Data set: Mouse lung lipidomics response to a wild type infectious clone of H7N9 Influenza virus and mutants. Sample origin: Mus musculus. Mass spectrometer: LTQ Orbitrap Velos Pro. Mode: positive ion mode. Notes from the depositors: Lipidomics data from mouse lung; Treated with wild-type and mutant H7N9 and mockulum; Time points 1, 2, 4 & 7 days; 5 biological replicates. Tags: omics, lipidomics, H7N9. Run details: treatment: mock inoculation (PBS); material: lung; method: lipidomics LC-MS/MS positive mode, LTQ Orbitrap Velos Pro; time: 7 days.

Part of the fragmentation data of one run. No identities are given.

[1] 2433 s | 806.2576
184.0339:56 341.2829:18 385.3688:16 431.2057:17 505.1523:26 620.5999:41 621.6965:95 665.6802:16 701.6216:36 719.5563:31 743.0476:35 745.7753:16 787.6829:43 788.7430:100

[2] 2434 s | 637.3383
281.0921:3 311.1254:4 319.0155:2 337.1678:5 353.1913:7 367.1961:12 371.2491:2 375.0987:41 376.0635:2 385.2146:4 417.1783:4 431.1724:100 432.0780:4 581.2897:8

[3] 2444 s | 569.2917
345.0425:1 401.1050:19 457.1675:100 513.2294:13

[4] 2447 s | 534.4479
123.1127:11 169.0823:18 271.0078:12 446.3853:11 447.3925:22 471.3715:18 474.0319:19 476.5222:20 489.3346:56 492.4180:13 498.5463:14 499.3994:14 516.4550:100 517.4568:93

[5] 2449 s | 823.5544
104.1067:10 120.9653:6 146.9814:4 184.0723:28 206.0528:6 222.0124:26 223.0148:3 305.9789:100 311.2333:3 341.3006:4 385.2707:5 624.5004:3 646.4503:6 699.0729:2

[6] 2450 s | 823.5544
221.9669:28 305.9943:83 341.3732:13 385.2887:14 628.8411:17 638.6248:15 705.6195:16 721.6631:21 722.6110:16 763.7096:13 778.6755:11 787.5109:17 805.5575:100 806.5758:14

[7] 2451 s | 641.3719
194.9479:100 354.3970:6 456.4376:12 495.4767:6 517.5999:26 543.4725:7 578.6056:6 581.4199:7 582.5693:8 583.4350:5 596.5786:10 622.6210:11 623.5211:25 624.5884:15

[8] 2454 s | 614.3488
345.0427:2 401.1054:22 457.1675:100 513.2293:13

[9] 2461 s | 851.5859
311.2084:2 324.2859:29 385.2731:16 465.3261:2 496.4105:5 566.4235:25 607.5460:100 608.5432:2 666.6394:2 805.9054:4 806.5874:21 820.6588:2 833.7046:3 851.5822:74

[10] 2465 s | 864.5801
258.0598:30 355.0882:12 480.3020:16 601.5988:20 607.5172:30 678.6045:21 679.6069:100 723.7594:29 724.6949:75 763.7012:32 779.6373:40 801.2810:19 832.5310:76 846.6682:36

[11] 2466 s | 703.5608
184.0039:100 184.9733:30 185.9824:14 605.5973:2 643.4738:2 644.4587:1 685.5735:19

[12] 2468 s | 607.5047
197.1428:6 209.2352:6 249.2113:6 267.1885:21 277.3309:10 279.1990:100 291.2104:7 519.4478:8 533.4237:8 547.5342:11 551.0908:15 562.8522:7 589.5038:57 590.5248:32

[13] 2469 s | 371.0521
128.9511:12 146.9953:9 160.8954:4 195.0006:27 241.0807:12 259.1478:34 294.9836:13 310.9621:16 325.2504:6 326.2468:5 328.9532:100 352.3297:3 353.1219:30 355.0700:91

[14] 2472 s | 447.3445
85.0787:12 99.0677:12 141.1014:60 148.9807:11 289.0869:100 307.1830:22

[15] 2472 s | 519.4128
255.0802:8 281.1056:20 429.1358:9 459.3824:13 461.3777:13 463.1159:15 469.4535:9 473.5320:17 474.3179:37 483.5535:17 500.4884:95 501.5181:100 502.4002:11 503.0545:28

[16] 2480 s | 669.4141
369.2846:15 430.8562:13 484.4561:22 504.0941:13 564.1068:29 571.5313:26 593.5408:10 606.5200:9 611.4868:22 613.3939:100 623.5815:10 624.5341:32 651.5798:29 652.5926:15

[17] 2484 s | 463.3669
141.0626:50 142.0777:46 155.0812:31 289.1859:31 290.2185:57 291.2614:54 304.1259:43 305.1789:49 308.1860:41 309.3037:32 323.3091:24 351.2144:41 445.4755:70 446.1775:100

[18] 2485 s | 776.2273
184.0059:100 281.0045:16 355.0794:19 371.0524:29 429.1320:20 445.1463:26 503.0566:38 591.6465:53 593.5753:17 677.8644:14 717.4951:60 741.1077:80 757.6187:29 758.5887:78

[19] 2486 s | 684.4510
149.0440:24 184.0723:75 221.0832:36 225.0415:27 239.0936:20 281.0493:15 285.0092:13 341.0164:64 355.0678:86 359.0266:100 429.0865:90 499.2353:25 555.3006:44 611.3606:17

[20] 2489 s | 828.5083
184.0620:4 221.9309:63 487.2865:6 588.2756:14 607.5442:11 629.5824:13 634.4054:3 643.5915:9 727.5269:100 728.4427:8 741.5774:4 769.5522:4 809.8866:2 810.6257:11

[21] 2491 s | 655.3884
194.9564:100 342.3348:16 371.2413:28 525.4706:18 581.5793:28 592.5796:32 595.5947:20 597.4873:30 599.3411:45 610.6214:29 620.0073:16 625.2977:15 637.5299:82 638.5101:30

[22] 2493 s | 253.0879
59.0813:38 111.1291:8 151.1856:6 169.0817:12 176.9242:4 179.1714:5 193.0626:13 194.9792:84 197.0691:18 207.1821:22 209.0539:5 210.9699:95 217.1793:21 235.1778:100

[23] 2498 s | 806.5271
183.9811:31 194.9293:18 515.5284:8 533.6079:19 589.6497:22 607.5267:100 621.5858:41 625.6346:12 687.5178:15 694.6439:9 701.7379:8 705.5659:23 719.5582:13 788.5718:50

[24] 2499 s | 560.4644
346.1087:6 403.3591:4 439.3856:5 446.4477:4 461.3293:100 463.5048:7 479.1675:5 497.4524:13 500.3986:5 502.4761:7 515.3010:20 542.5654:17 543.3427:15 544.0169:7

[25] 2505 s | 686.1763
149.0441:19 221.0833:18 223.0629:14 225.0415:14 281.0498:23 285.0085:27 299.0593:23 341.0168:22 343.0135:23 355.0681:100 357.0650:18 359.0270:41 360.0267:14 361.0246:31

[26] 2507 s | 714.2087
155.0177:36 211.0565:21 265.2292:26 303.1711:16 355.0836:37 371.1681:54 375.3146:37 393.3495:45 401.3073:16 419.3426:13 449.4212:22 577.5864:100 578.5822:40 669.3563:48

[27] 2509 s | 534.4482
255.2105:9 404.3759:15 423.3756:10 453.3490:9 460.3495:9 461.4744:11 471.3453:22 473.8118:15 474.5122:23 476.2923:15 489.2978:53 499.4354:10 516.4636:100 517.4097:35

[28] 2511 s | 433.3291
98.9837:100 109.1006:2 123.1172:2 149.0224:57 186.9946:2 206.9878:2 208.9518:11 210.9487:18 212.9438:2 238.9993:2 320.9172:2 322.9183:2 327.2678:1 405.1896:2

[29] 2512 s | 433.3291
85.1173:35 99.0778:20 127.0577:57 141.0702:70 148.9709:26 275.1233:95 289.1766:100 293.1802:28 307.1750:32 318.8932:4 320.9282:26 322.9256:23 415.2679:13 416.3334:6

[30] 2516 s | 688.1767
355.0852:46 356.0757:29 357.0638:60 371.0771:65 372.1085:40 373.1127:100 374.2024:6 429.1277:5 431.1178:17 447.1559:12 590.4966:6 669.6156:5 670.5560:18 671.6109:7
